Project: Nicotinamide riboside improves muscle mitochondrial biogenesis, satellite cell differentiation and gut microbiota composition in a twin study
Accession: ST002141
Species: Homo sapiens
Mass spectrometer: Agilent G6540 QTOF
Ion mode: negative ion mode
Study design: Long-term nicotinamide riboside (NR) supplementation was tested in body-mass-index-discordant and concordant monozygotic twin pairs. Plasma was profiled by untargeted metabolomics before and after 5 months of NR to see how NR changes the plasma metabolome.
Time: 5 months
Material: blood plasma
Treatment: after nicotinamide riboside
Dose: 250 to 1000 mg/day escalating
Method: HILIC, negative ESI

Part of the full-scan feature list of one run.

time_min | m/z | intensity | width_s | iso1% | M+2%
9.98 | 582.999 | 8.4e2 | 50 | - | -
9.98 | 520.988 | 8.1e2 | 4 | - | -
9.98 | 256.986 | 8.1e2 | 25 | - | -
9.98 | 536.999 | 8.0e2 | 20 | - | -
10.00 | 358.997 | 1.0e3 | 17 | - | -
10.00 | 506.999 | 8.8e2 | 21 | - | -
10.00 | 554.997 | 8.6e2 | 29 | - | -
10.01 | 309.000 | 9.2e2 | 4 | - | -
10.01 | 470.996 | 9.1e2 | 35 | - | -
10.01 | 373.000 | 8.3e2 | 3 | - | -
10.02 | 649.006 | 8.4e2 | 16 | - | -
10.03 | 532.999 | 9.5e2 | 7 | - | -
10.03 | 630.996 | 8.0e2 | 15 | - | -
10.04 | 452.996 | 9.1e2 | 18 | - | -
10.04 | 581.003 | 8.2e2 | 20 | - | -
10.04 | 300.995 | 8.1e2 | 13 | - | -
10.05 | 418.999 | 9.1e2 | 5 | - | -
10.05 | 412.994 | 8.3e2 | 9 | - | -
10.05 | 623.000 | 8.0e2 | 8 | - | -
10.07 | 356.992 | 9.3e2 | 10 | - | -
10.07 | 825.001 | 8.9e2 | 15 | - | -
10.07 | 565.008 | 8.7e2 | 3 | - | -
10.07 | 500.996 | 8.6e2 | 24 | - | -
10.08 | 432.995 | 8.1e2 | 17 | - | -
10.09 | 566.997 | 7.9e2 | 17 | - | -
10.10 | 384.998 | 9.7e2 | 17 | - | -
10.10 | 522.996 | 8.6e2 | 10 | - | -
10.10 | 605.001 | 8.1e2 | 35 | - | -
10.12 | 376.987 | 9.4e2 | 13 | - | -
10.12 | 621.000 | 9.0e2 | 9 | - | -
10.12 | 318.985 | 8.9e2 | 17 | - | -
10.13 | 440.997 | 9.9e2 | 20 | - | -
10.13 | 614.998 | 8.0e2 | 37 | - | -
10.14 | 352.999 | 8.4e2 | 5 | - | -
10.14 | 530.998 | 8.1e2 | 31 | - | -
10.15 | 280.990 | 8.7e2 | 6 | - | -
10.16 | 374.990 | 1.0e3 | 7 | - | -
10.16 | 726.997 | 8.6e2 | 15 | - | -
10.16 | 646.998 | 8.0e2 | 30 | - | -
10.17 | 516.996 | 1.1e3 | 12 | - | -
10.19 | 226.996 | 8.6e2 | 23 | - | -
10.19 | 398.996 | 8.5e2 | 7 | - | -
10.20 | 296.994 | 8.6e2 | 9 | - | -
10.20 | 497.000 | 8.0e2 | 38 | - | -
10.21 | 218.989 | 9.6e2 | 7 | - | -
10.21 | 418.994 | 9.0e2 | 24 | - | -
10.21 | 341.001 | 8.7e2 | 11 | - | -
10.22 | 358.995 | 1.1e3 | 26 | - | -
10.22 | 450.996 | 8.1e2 | 35 | - | -
10.23 | 102.976 | 1.3e3 | 13 | - | -
10.23 | 458.989 | 8.7e2 | 14 | - | -
10.25 | 367.000 | 9.3e2 | 7 | - | -
10.25 | 473.001 | 8.8e2 | 32 | - | -
10.25 | 390.997 | 8.6e2 | 18 | - | -
10.26 | 560.999 | 9.3e2 | 10 | - | -
10.26 | 430.997 | 8.1e2 | 7 | - | -
10.27 | 326.991 | 9.9e2 | 11 | - | -
10.27 | 456.995 | 9.5e2 | 53 | - | -
10.27 | 550.995 | 9.2e2 | 20 | - | -
10.27 | 682.998 | 8.7e2 | 7 | - | -
10.27 | 571.008 | 8.2e2 | 2 | - | -
10.27 | 582.997 | 8.2e2 | 30 | - | -
10.28 | 356.998 | 1.1e3 | 6 | - | -
10.28 | 503.001 | 8.9e2 | 8 | - | -
10.28 | 535.002 | 8.5e2 | 4 | - | -
10.30 | 344.983 | 1.1e3 | 21 | - | -
10.30 | 532.997 | 8.6e2 | 8 | - | -
10.31 | 180.989 | 1.1e3 | 7 | - | -
10.31 | 302.989 | 9.1e2 | 19 | - | -
10.31 | 564.993 | 8.1e2 | 9 | - | -
10.32 | 482.993 | 8.7e2 | 11 | - | -
10.33 | 314.989 | 1.0e3 | 26 | - | -
10.33 | 591.001 | 8.4e2 | 7 | - | -
10.35 | 350.989 | 9.5e2 | 4 | - | -
10.35 | 416.997 | 8.6e2 | 5 | - | -
10.35 | 186.104 | 8.3e2 | 9 | - | -
10.36 | 356.996 | 1.1e3 | 29 | - | -
10.36 | 472.993 | 8.1e2 | 10 | - | -
10.36 | 423.003 | 8.1e2 | 6 | - | -
10.38 | 354.992 | 8.1e2 | 8 | - | -
10.39 | 376.990 | 1.0e3 | 14 | - | -
10.39 | 318.985 | 9.4e2 | 9 | - | -
10.39 | 584.996 | 9.3e2 | 12 | - | -
10.40 | 714.998 | 8.3e2 | 7 | - | -
10.41 | 484.990 | 8.9e2 | 9 | - | -
10.41 | 532.986 | 8.0e2 | 7 | - | -
10.42 | 374.991 | 1.1e3 | 26 | - | -
10.42 | 540.998 | 8.6e2 | 10 | - | -
10.42 | 394.984 | 8.2e2 | 10 | - | -
10.43 | 406.996 | 9.1e2 | 28 | - | -
10.43 | 218.989 | 8.5e2 | 17 | - | -
10.43 | 518.997 | 8.2e2 | 26 | - | -
10.44 | 552.992 | 8.6e2 | 7 | - | -
10.45 | 338.989 | 8.2e2 | 13 | - | -
10.46 | 454.996 | 9.2e2 | 24 | - | -
10.46 | 113.989 | 8.4e2 | 11 | - | -
10.47 | 453.000 | 9.8e2 | 6 | - | -
10.47 | 400.990 | 8.3e2 | 10 | - | -
10.47 | 661.002 | 8.0e2 | 23 | - | -
10.48 | 490.995 | 8.8e2 | 27 | - | -
